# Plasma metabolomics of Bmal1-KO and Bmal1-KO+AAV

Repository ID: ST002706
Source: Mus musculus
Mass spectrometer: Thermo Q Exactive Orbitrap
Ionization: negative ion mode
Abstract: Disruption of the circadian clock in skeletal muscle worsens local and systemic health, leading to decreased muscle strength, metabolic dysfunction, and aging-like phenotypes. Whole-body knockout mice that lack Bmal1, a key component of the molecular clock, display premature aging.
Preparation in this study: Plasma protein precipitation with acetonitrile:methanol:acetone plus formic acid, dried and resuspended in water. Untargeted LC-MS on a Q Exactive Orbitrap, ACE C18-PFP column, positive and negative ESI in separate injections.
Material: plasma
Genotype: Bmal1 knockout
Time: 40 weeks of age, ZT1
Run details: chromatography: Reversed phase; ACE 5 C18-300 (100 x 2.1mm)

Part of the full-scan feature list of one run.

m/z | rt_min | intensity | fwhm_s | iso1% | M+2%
503.338 | 12.96 | 1.1e5 | 3 | 32 | -
457.332 | 12.96 | 2.5e5 | 3 | 32 | 6
333.134 | 12.97 | 8.5e4 | 6 | 17 | -
163.113 | 12.98 | 9.5e4 | 3 | 15 | -
544.265 | 12.99 | 3.8e5 | 3 | 25 | 5
140.986 | 13.00 | 1.1e5 | 93 | - | -
363.181 | 13.00 | 1.5e5 | 3 | 22 | -
249.149 | 13.01 | 1.9e5 | 3 | 15 | -
568.265 | 13.01 | 3.9e5 | 3 | 29 | 6
526.316 | 13.01 | 1.5e5 | 4 | 29 | 6
269.212 | 13.03 | 1.3e5 | 4 | 15 | -
592.265 | 13.03 | 4.7e5 | 3 | 34 | 6
229.181 | 13.04 | 7.2e5 | 3 | 14 | 2
213.149 | 13.04 | 1.7e5 | 4 | 15 | -
297.168 | 13.04 | 9.7e4 | 3 | 17 | -
249.113 | 13.05 | 1.0e5 | 3 | 17 | -
263.165 | 13.05 | 4.3e5 | 3 | 17 | 2
297.153 | 13.05 | 3.9e5 | 10 | 18 | -
129.976 | 13.05 | 1.9e5 | 26 | - | -
285.207 | 13.06 | 6.7e5 | 3 | 18 | 2
307.189 | 13.07 | 8.5e4 | 3 | 22 | -
131.071 | 13.10 | 1.1e5 | 3 | - | -
700.305 | 13.10 | 1.6e5 | 3 | 37 | 8
157.012 | 13.10 | 5.8e5 | 3 | 5 | -
295.155 | 13.10 | 1.1e5 | 3 | 20 | -
171.027 | 13.11 | 8.5e4 | 3 | - | -
554.302 | 13.12 | 3.8e5 | 3 | 31 | 30
504.306 | 13.12 | 3.5e5 | 3 | 29 | 7
578.301 | 13.12 | 1.1e5 | 4 | 28 | 33
656.317 | 13.12 | 3.6e5 | 4 | - | -
597.304 | 13.12 | 2.0e5 | 4 | 31 | -
591.339 | 13.12 | 1.2e5 | 3 | - | -
293.212 | 13.13 | 1.9e5 | 4 | 21 | -
243.196 | 13.13 | 2.4e5 | 3 | 18 | -
657.320 | 13.13 | 1.3e5 | 4 | - | -
681.321 | 13.13 | 9.5e4 | 4 | - | -
528.306 | 13.13 | 1.1e5 | 3 | - | -
527.284 | 13.14 | 1.3e5 | 3 | - | -
995.610 | 13.14 | 2.7e5 | 3 | 51 | 16
953.563 | 13.15 | 2.3e5 | 2 | 57 | 16
592.265 | 13.15 | 4.7e5 | 4 | 35 | 5
977.562 | 13.15 | 3.8e5 | 2 | 52 | 18
415.212 | 13.16 | 2.8e5 | 3 | 26 | -
568.265 | 13.16 | 7.1e5 | 4 | 33 | 7
612.250 | 13.16 | 8.9e4 | 2 | - | -
531.272 | 13.16 | 1.2e5 | 4 | 38 | -
555.270 | 13.16 | 1.1e5 | 4 | - | -
265.181 | 13.16 | 9.6e4 | 3 | 20 | -
229.181 | 13.18 | 2.9e5 | 3 | 16 | -
826.560 | 13.19 | 1.1e5 | 43 | 55 | 18
507.272 | 13.19 | 3.9e5 | 6 | 27 | 6
594.303 | 13.19 | 9.8e4 | 3 | 27 | -
248.960 | 13.20 | 2.1e5 | 3 | 7 | -
129.976 | 13.20 | 1.4e5 | 3 | - | -
102.956 | 13.20 | 1.1e5 | 3 | - | -
316.947 | 13.20 | 8.6e4 | 3 | - | -
180.973 | 13.20 | 2.8e5 | 3 | 4 | -
241.181 | 13.22 | 3.3e5 | 3 | 18 | -
431.168 | 13.22 | 1.2e5 | 3 | 22 | -
157.012 | 13.22 | 5.4e5 | 5 | 5 | -
748.305 | 13.22 | 1.1e5 | 2 | 31 | -
602.302 | 13.22 | 2.3e5 | 2 | 34 | 40
363.181 | 13.23 | 4.2e5 | 4 | 26 | 4
656.317 | 13.23 | 6.2e5 | 2 | 32 | 8
552.303 | 13.23 | 2.8e5 | 2 | - | -
578.301 | 13.24 | 1.9e5 | 3 | 37 | 37
277.108 | 13.24 | 1.1e5 | 3 | 12 | -
528.304 | 13.24 | 3.6e5 | 3 | 33 | 9
526.289 | 13.24 | 9.9e4 | 2 | 47 | -
293.176 | 13.25 | 2.9e5 | 4 | 22 | -
321.173 | 13.25 | 8.9e4 | 9 | - | -
505.308 | 13.27 | 3.3e5 | 4 | - | -
554.302 | 13.29 | 5.0e5 | 7 | 29 | -
568.341 | 13.29 | 1.1e5 | 5 | - | -
224.093 | 13.29 | 2.3e5 | 3 | - | -
431.244 | 13.29 | 1.8e5 | 5 | 29 | -
608.355 | 13.30 | 1.2e5 | 5 | 30 | -
386.236 | 13.30 | 1.2e5 | 4 | - | -
633.320 | 13.30 | 5.1e5 | 6 | 24 | 5
556.300 | 13.30 | 1.8e5 | 7 | - | -
266.103 | 13.30 | 1.8e5 | 3 | 17 | -
475.305 | 13.30 | 1.0e5 | 3 | - | -
92.007 | 13.31 | 1.0e5 | 129 | - | -
309.174 | 13.31 | 4.5e5 | 4 | 15 | -
295.227 | 13.31 | 2.4e5 | 4 | 23 | -
377.196 | 13.32 | 3.5e5 | 6 | 22 | -
157.012 | 13.33 | 5.4e5 | 26 | - | -
700.305 | 13.33 | 1.7e5 | 5 | 34 | -
502.293 | 13.34 | 1.4e5 | 3 | 28 | -
277.180 | 13.35 | 4.1e5 | 3 | 20 | -
277.144 | 13.35 | 3.0e5 | 6 | 20 | -
142.996 | 13.35 | 8.7e4 | 25 | - | -
615.348 | 13.36 | 9.8e4 | 3 | 25 | -
526.292 | 13.37 | 3.9e5 | 3 | 34 | -
271.228 | 13.38 | 2.8e5 | 4 | 18 | -
257.176 | 13.40 | 1.6e5 | 3 | 16 | -
229.181 | 13.41 | 1.4e5 | 4 | - | -
552.330 | 13.42 | 5.7e5 | 4 | 30 | 5
353.200 | 13.43 | 3.8e5 | 4 | 19 | 4
180.973 | 13.44 | 3.4e5 | 22 | - | -
158.978 | 13.44 | 3.1e5 | 22 | - | -
248.960 | 13.44 | 3.0e5 | 12 | 5 | -
316.947 | 13.44 | 1.4e5 | 10 | 8 | -
174.956 | 13.45 | 8.0e5 | 22 | - | -
129.976 | 13.45 | 1.8e5 | 11 | - | -
102.956 | 13.45 | 1.4e5 | 11 | - | -
242.943 | 13.45 | 8.8e4 | 12 | - | -
550.351 | 13.46 | 1.0e5 | 4 | 31 | -
140.986 | 13.46 | 1.0e5 | 23 | - | -
309.168 | 13.47 | 1.2e5 | 3 | 18 | -
682.333 | 13.47 | 1.1e5 | 3 | 39 | 10
526.292 | 13.48 | 1.4e5 | 3 | 31 | -
658.332 | 13.48 | 9.3e4 | 4 | 34 | -
502.294 | 13.49 | 6.9e5 | 3 | 28 | -
552.273 | 13.49 | 1.3e5 | 3 | 31 | -
277.192 | 13.50 | 1.4e5 | 3 | 19 | -
397.226 | 13.51 | 1.9e5 | 4 | 20 | -
311.222 | 13.51 | 3.6e5 | 3 | 20 | -
227.165 | 13.52 | 1.0e5 | 3 | 16 | -
299.222 | 13.53 | 2.0e5 | 4 | 20 | -
441.253 | 13.53 | 9.8e4 | 4 | 23 | -
171.027 | 13.53 | 8.8e4 | 24 | - | -
676.305 | 13.53 | 1.9e5 | 5 | 35 | -
530.302 | 13.54 | 3.6e5 | 4 | - | -
532.299 | 13.54 | 1.3e5 | 4 | 30 | -
480.306 | 13.54 | 3.1e5 | 4 | 26 | -
531.304 | 13.55 | 1.0e5 | 4 | - | -
947.610 | 13.55 | 2.9e5 | 3 | 55 | 16
520.266 | 13.56 | 4.9e5 | 3 | 25 | 4
317.212 | 13.56 | 1.5e5 | 3 | 21 | -
526.293 | 13.60 | 3.9e5 | 3 | 29 | 6
271.228 | 13.60 | 1.7e5 | 3 | 20 | -
658.333 | 13.62 | 5.0e5 | 4 | 33 | 7
377.196 | 13.62 | 3.8e5 | 3 | 24 | 4
580.317 | 13.62 | 1.1e5 | 4 | - | -
445.184 | 13.62 | 1.1e5 | 4 | 31 | -
363.215 | 13.63 | 1.9e5 | 3 | 23 | -
455.316 | 13.63 | 1.1e5 | 3 | 30 | -
243.196 | 13.63 | 1.7e5 | 6 | - | -
311.168 | 13.64 | 7.6e5 | 13 | 20 | -
830.591 | 13.64 | 1.3e5 | 23 | - | -
316.947 | 13.64 | 1.1e5 | 7 | 10 | -
349.238 | 13.64 | 8.9e4 | 3 | 26 | -
826.559 | 13.65 | 1.6e5 | 22 | 52 | 17
345.132 | 13.65 | 1.5e5 | 3 | 19 | -
676.305 | 13.68 | 1.7e5 | 2 | 34 | -
530.301 | 13.70 | 6.3e5 | 8 | - | -
532.298 | 13.70 | 2.3e5 | 8 | - | -
528.310 | 13.71 | 1.4e5 | 2 | - | -
544.338 | 13.71 | 1.4e5 | 4 | - | -
481.309 | 13.72 | 3.5e5 | 6 | 21 | -
496.303 | 13.72 | 9.7e4 | 3 | 29 | -
247.134 | 13.72 | 9.0e4 | 3 | - | -
285.207 | 13.72 | 8.9e4 | 3 | - | -
614.347 | 13.72 | 4.7e5 | 5 | 35 | -
539.014 | 13.72 | 8.5e4 | 1 | - | -
531.304 | 13.72 | 1.8e5 | 8 | - | -
267.196 | 13.75 | 5.1e5 | 3 | 20 | -
335.184 | 13.75 | 1.0e5 | 3 | - | -
438.300 | 13.75 | 1.3e5 | 4 | 25 | -
973.623 | 13.76 | 2.7e5 | 3 | 54 | -
546.284 | 13.77 | 1.1e5 | 3 | - | -
609.321 | 13.77 | 5.6e5 | 9 | 24 | 4
565.331 | 13.79 | 1.2e5 | 9 | - | -
171.027 | 13.79 | 9.4e4 | 22 | - | -
676.305 | 13.80 | 1.9e5 | 6 | 29 | 11
243.196 | 13.81 | 9.5e4 | 4 | 16 | -
457.237 | 13.82 | 1.1e5 | 16 | - | -
174.956 | 13.83 | 5.3e5 | 8 | - | -
377.196 | 13.83 | 2.6e5 | 4 | 22 | 6
129.976 | 13.83 | 1.3e5 | 7 | - | -
584.356 | 13.84 | 7.5e5 | 3 | 31 | 7
248.960 | 13.84 | 1.9e5 | 5 | 5 | -
528.309 | 13.84 | 1.6e5 | 3 | 36 | -
312.172 | 13.84 | 1.0e5 | 8 | - | -
640.362 | 13.84 | 1.0e5 | 3 | 33 | 10
509.287 | 13.85 | 1.2e5 | 9 | 29 | 7
158.978 | 13.85 | 2.2e5 | 52 | - | -
311.168 | 13.85 | 5.4e5 | 8 | - | -
599.320 | 13.86 | 6.3e5 | 4 | 29 | 7
455.317 | 13.86 | 1.3e5 | 3 | 33 | -
365.230 | 13.87 | 2.3e5 | 3 | 21 | -
295.227 | 13.87 | 2.9e5 | 3 | 19 | -
271.228 | 13.88 | 6.6e5 | 3 | 18 | 2
635.336 | 13.91 | 5.3e5 | 6 | 24 | -
556.317 | 13.91 | 4.5e5 | 5 | 32 | -
506.319 | 13.91 | 5.4e5 | 5 | 28 | 6
249.113 | 13.92 | 1.8e5 | 7 | 15 | -
558.315 | 13.92 | 1.7e5 | 5 | - | -
702.321 | 13.94 | 1.6e5 | 8 | 31 | 9
343.227 | 13.96 | 6.0e5 | 3 | 26 | 4
616.361 | 13.99 | 5.1e5 | 3 | 37 | -
433.236 | 13.99 | 1.6e5 | 27 | - | -
165.041 | 14.01 | 5.6e5 | 3 | - | -
504.309 | 14.01 | 2.3e5 | 3 | 30 | -
313.238 | 14.01 | 1.5e5 | 3 | 22 | -
243.196 | 14.02 | 3.4e5 | 3 | 14 | -
592.361 | 14.03 | 3.1e5 | 4 | 36 | -
387.215 | 14.03 | 2.4e5 | 3 | 24 | -
140.986 | 14.06 | 9.8e4 | 64 | - | -
466.293 | 14.08 | 1.7e5 | 3 | 31 | -
257.131 | 14.09 | 2.6e5 | 3 | 16 | 33
267.160 | 14.09 | 1.1e5 | 3 | 18 | -
293.179 | 14.09 | 4.2e5 | 6 | 17 | -
180.973 | 14.10 | 2.9e5 | 53 | - | -
241.181 | 14.11 | 1.1e5 | 4 | 13 | -
358.202 | 14.12 | 2.6e5 | 3 | 24 | 4
325.184 | 14.13 | 7.0e5 | 18 | 21 | -
291.160 | 14.14 | 1.4e5 | 7 | 19 | -
552.367 | 14.18 | 5.6e5 | 5 | 30 | -
660.349 | 14.19 | 2.1e5 | 4 | 35 | 9
257.212 | 14.22 | 1.3e5 | 5 | 16 | -
321.243 | 14.22 | 8.7e4 | 3 | 18 | -
299.259 | 14.24 | 1.1e5 | 5 | - | -
293.212 | 14.27 | 1.6e5 | 4 | 20 | -
263.128 | 14.28 | 1.4e5 | 7 | - | -
622.333 | 14.28 | 2.5e5 | 5 | 32 | 11
271.228 | 14.30 | 1.8e5 | 3 | 21 | -
291.160 | 14.33 | 1.7e5 | 5 | - | -
295.227 | 14.38 | 2.0e5 | 3 | 21 | -
231.931 | 14.38 | 1.1e5 | 54 | - | -
337.205 | 14.39 | 1.9e5 | 5 | 19 | -
345.243 | 14.40 | 8.9e4 | 3 | 24 | -
235.170 | 14.41 | 2.4e5 | 3 | 18 | -
580.361 | 14.41 | 1.9e5 | 6 | 34 | -
480.309 | 14.41 | 7.1e5 | 3 | 26 | 5
269.212 | 14.42 | 2.7e5 | 3 | 19 | -
299.259 | 14.44 | 1.4e5 | 4 | 19 | -
295.227 | 14.49 | 1.2e5 | 3 | 23 | -
381.231 | 14.49 | 1.2e5 | 4 | 20 | -
377.269 | 14.50 | 1.4e5 | 3 | 27 | -
850.560 | 14.51 | 1.1e5 | 53 | - | -
102.956 | 14.52 | 1.4e5 | 51 | - | -
102.948 | 14.52 | 1.2e5 | 54 | - | -
316.947 | 14.53 | 1.4e5 | 40 | - | -
129.976 | 14.56 | 2.2e5 | 51 | - | -
827.563 | 14.56 | 1.7e5 | 53 | - | -
347.259 | 14.59 | 8.5e4 | 3 | 28 | -
548.296 | 14.62 | 4.2e5 | 3 | 28 | 6
397.259 | 14.62 | 9.8e4 | 3 | 24 | -
636.349 | 14.66 | 6.4e5 | 5 | 31 | 7
704.336 | 14.66 | 1.2e5 | 6 | 31 | 9
558.333 | 14.67 | 1.7e5 | 5 | - | -
295.227 | 14.68 | 4.3e5 | 4 | 18 | -
299.259 | 14.69 | 1.9e5 | 3 | 22 | -
339.199 | 14.70 | 4.1e5 | 13 | - | -
506.325 | 14.71 | 2.5e5 | 3 | 31 | -
180.899 | 14.72 | 1.0e5 | 51 | - | -
277.144 | 14.72 | 9.5e4 | 4 | 18 | -
826.560 | 14.77 | 3.2e5 | 52 | - | -
248.960 | 14.77 | 2.6e5 | 51 | - | -
736.519 | 14.77 | 2.4e5 | 24 | 49 | -
831.594 | 14.77 | 1.6e5 | 48 | - | -
594.377 | 14.78 | 3.2e5 | 4 | 33 | 7
297.243 | 14.78 | 1.2e5 | 5 | 19 | -
251.165 | 14.78 | 8.9e4 | 3 | 17 | -
205.159 | 14.78 | 4.1e5 | 3 | 16 | -
129.056 | 14.78 | 1.6e5 | 67 | - | -
157.087 | 14.78 | 1.4e5 | 7 | 9 | -
143.071 | 14.78 | 1.0e5 | 25 | - | -
192.928 | 14.79 | 8.9e4 | 53 | - | -
852.574 | 14.79 | 9.7e4 | 48 | - | -
832.601 | 14.79 | 8.8e4 | 48 | 43 | -
146.923 | 14.80 | 1.2e5 | 95 | - | -
704.334 | 14.82 | 1.5e5 | 3 | 35 | 9
559.338 | 14.84 | 1.4e5 | 8 | - | -
466.329 | 14.84 | 2.8e5 | 4 | 26 | -
560.330 | 14.84 | 1.6e5 | 8 | - | -
571.370 | 14.85 | 5.4e5 | 6 | 15 | -
558.333 | 14.86 | 4.6e5 | 9 | - | -
508.335 | 14.87 | 7.1e5 | 6 | 28 | -
249.186 | 14.89 | 1.6e5 | 5 | 19 | -
638.357 | 14.89 | 1.0e5 | 9 | - | -
239.060 | 14.92 | 3.8e5 | 3 | - | -
165.041 | 14.92 | 1.2e5 | 3 | - | -
347.186 | 14.93 | 6.6e5 | 3 | 23 | 3
311.201 | 14.94 | 7.6e5 | 3 | 25 | 3
662.364 | 14.96 | 1.4e5 | 5 | 41 | 9
132.868 | 15.01 | 1.3e5 | 125 | - | -
447.274 | 15.01 | 8.5e4 | 3 | 32 | -
275.201 | 15.04 | 2.1e5 | 3 | - | -
134.865 | 15.04 | 1.2e5 | 148 | - | -
325.217 | 15.05 | 9.1e4 | 3 | 26 | -
249.149 | 15.07 | 4.2e5 | 3 | 14 | -
263.165 | 15.08 | 1.3e5 | 4 | 15 | -
180.899 | 15.14 | 1.1e5 | 38 | - | -
423.275 | 15.14 | 1.2e5 | 3 | 29 | -
297.243 | 15.18 | 1.2e5 | 4 | 19 | -
857.519 | 15.19 | 1.5e5 | 58 | 49 | -
271.228 | 15.20 | 2.8e5 | 3 | 18 | -
620.392 | 15.22 | 8.7e4 | 5 | 40 | -
269.212 | 15.23 | 1.0e5 | 3 | 22 | -
361.202 | 15.25 | 5.7e5 | 3 | 26 | 3
251.201 | 15.27 | 1.8e5 | 3 | 21 | -
554.382 | 15.28 | 1.4e5 | 8 | 34 | -
830.591 | 15.29 | 3.5e5 | 84 | - | -
852.575 | 15.30 | 1.0e5 | 70 | - | -
831.594 | 15.31 | 1.9e5 | 84 | 59 | -
405.300 | 15.37 | 1.7e5 | 3 | 29 | -
489.277 | 15.37 | 2.8e5 | 6 | 30 | 6
389.246 | 15.39 | 4.4e5 | 3 | 23 | 33
297.243 | 15.40 | 1.4e5 | 4 | 21 | -
369.204 | 15.42 | 4.4e5 | 3 | 23 | 3
325.217 | 15.42 | 3.5e5 | 3 | 25 | -
694.430 | 15.45 | 1.4e5 | 9 | 38 | 11
883.535 | 15.49 | 8.9e4 | 64 | - | -
220.147 | 15.54 | 1.8e5 | 3 | 14 | -
345.204 | 15.56 | 7.2e5 | 3 | 21 | 3
413.192 | 15.56 | 1.6e5 | 3 | 25 | -
423.148 | 15.56 | 1.3e5 | 4 | 23 | 26
362.195 | 15.56 | 1.0e5 | 3 | - | -
323.222 | 15.56 | 1.8e5 | 3 | 22 | -
746.556 | 15.64 | 1.2e5 | 23 | - | -
745.550 | 15.68 | 2.8e5 | 31 | - | -
747.565 | 15.69 | 5.7e5 | 54 | 46 | -
271.228 | 15.70 | 9.0e4 | 11 | - | -
239.060 | 15.76 | 3.0e5 | 3 | - | -
316.947 | 15.76 | 1.3e5 | 15 | - | -
313.078 | 15.76 | 1.1e5 | 3 | 26 | 14
248.960 | 15.77 | 2.8e5 | 50 | 5 | -
373.238 | 15.82 | 2.1e5 | 3 | 28 | -
385.190 | 15.82 | 1.4e5 | 4 | 27 | 35
655.472 | 15.83 | 5.9e5 | 2 | 49 | 14
677.454 | 15.83 | 4.6e5 | 2 | 47 | 13
363.209 | 15.83 | 4.3e5 | 3 | 24 | 32
463.207 | 15.83 | 3.3e5 | 4 | 32 | 5
283.243 | 15.83 | 2.0e5 | 3 | 25 | -
833.518 | 15.83 | 1.2e5 | 77 | - | -
745.445 | 15.83 | 9.2e4 | 2 | - | -
412.211 | 15.83 | 2.3e5 | 3 | 24 | -
473.163 | 15.83 | 1.2e5 | 4 | - | -
473.282 | 15.83 | 2.2e5 | 9 | 33 | -
531.195 | 15.84 | 8.7e4 | 5 | - | -
227.201 | 15.88 | 1.9e5 | 3 | 18 | -
295.189 | 15.89 | 1.1e5 | 3 | 19 | -
375.275 | 15.91 | 1.6e5 | 3 | 23 | -
825.548 | 15.93 | 1.2e5 | 40 | - | -
824.544 | 15.96 | 2.5e5 | 40 | - | -
248.960 | 15.97 | 2.8e5 | 12 | - | -
316.947 | 15.97 | 1.4e5 | 11 | - | -
171.102 | 15.99 | 1.1e5 | 125 | 10 | -
389.192 | 16.01 | 1.0e5 | 3 | 24 | -
321.204 | 16.02 | 4.1e5 | 3 | 19 | -
299.223 | 16.02 | 1.1e5 | 3 | 22 | -
440.212 | 16.05 | 9.8e4 | 4 | 21 | -
388.210 | 16.05 | 2.1e5 | 4 | 25 | -
391.261 | 16.06 | 7.0e5 | 3 | 21 | 32
629.454 | 16.06 | 4.4e5 | 3 | 43 | 11
659.525 | 16.06 | 2.6e5 | 2 | 39 | 12
339.210 | 16.06 | 2.1e5 | 3 | 23 | -
439.207 | 16.06 | 3.7e5 | 4 | - | -
607.472 | 16.06 | 4.0e5 | 2 | 43 | 10
349.238 | 16.06 | 3.4e5 | 3 | 25 | -
399.220 | 16.06 | 1.4e5 | 4 | 25 | -
361.192 | 16.06 | 1.4e5 | 4 | 23 | 27
449.163 | 16.07 | 1.0e5 | 4 | - | -
697.442 | 16.07 | 8.6e4 | 3 | 49 | -
507.194 | 16.07 | 8.5e4 | 5 | - | -
316.947 | 16.15 | 1.3e5 | 11 | - | -
397.236 | 16.20 | 2.0e5 | 3 | 30 | 5
622.406 | 16.25 | 1.3e5 | 7 | 40 | 9
664.380 | 16.25 | 9.2e4 | 6 | 35 | -
364.210 | 16.28 | 1.2e5 | 3 | 21 | -
131.035 | 16.29 | 2.3e5 | 76 | - | -
143.035 | 16.29 | 1.0e5 | 129 | - | -
401.290 | 16.30 | 5.8e5 | 3 | 23 | -
187.097 | 16.30 | 1.3e5 | 92 | - | -
391.262 | 16.30 | 6.6e5 | 3 | 22 | 31
635.525 | 16.30 | 2.0e5 | 3 | 47 | 17
416.211 | 16.30 | 1.2e5 | 5 | 19 | -
173.082 | 16.31 | 1.4e5 | 77 | - | -
115.003 | 16.31 | 9.2e4 | 5 | - | -
129.019 | 16.31 | 2.1e5 | 7 | - | -
165.019 | 16.32 | 5.2e5 | 6 | 11 | -
581.454 | 16.32 | 3.7e5 | 4 | 41 | 12
231.932 | 16.32 | 1.3e5 | 4 | - | -
157.050 | 16.32 | 8.7e4 | 72 | - | -
315.209 | 16.32 | 4.4e5 | 3 | 19 | 35
375.220 | 16.32 | 9.8e4 | 5 | - | -
171.066 | 16.32 | 1.8e5 | 9 | 8 | -
483.195 | 16.32 | 1.2e5 | 5 | - | -
649.442 | 16.32 | 1.2e5 | 4 | 40 | -
415.207 | 16.33 | 5.0e5 | 5 | - | -
486.398 | 16.33 | 2.5e5 | 78 | - | -
425.162 | 16.33 | 1.3e5 | 6 | - | -
398.131 | 16.33 | 1.0e5 | 3 | 28 | -
379.157 | 16.33 | 9.6e4 | 5 | - | -
549.342 | 16.33 | 1.1e5 | 4 | - | -
117.019 | 16.34 | 6.6e5 | 7 | - | -
159.066 | 16.34 | 1.6e5 | 62 | - | -
190.051 | 16.34 | 9.0e4 | 1 | - | -
605.405 | 16.35 | 1.7e5 | 10 | - | -
145.050 | 16.35 | 2.7e5 | 77 | - | -
377.267 | 16.37 | 9.1e4 | 7 | 27 | -
351.251 | 16.40 | 4.0e5 | 8 | - | -
419.239 | 16.42 | 1.0e5 | 8 | 23 | -
352.255 | 16.42 | 8.9e4 | 8 | - | -
329.269 | 16.42 | 1.9e5 | 8 | 20 | -
146.938 | 16.50 | 2.5e5 | 33 | - | -
190.928 | 16.50 | 2.4e5 | 40 | - | -
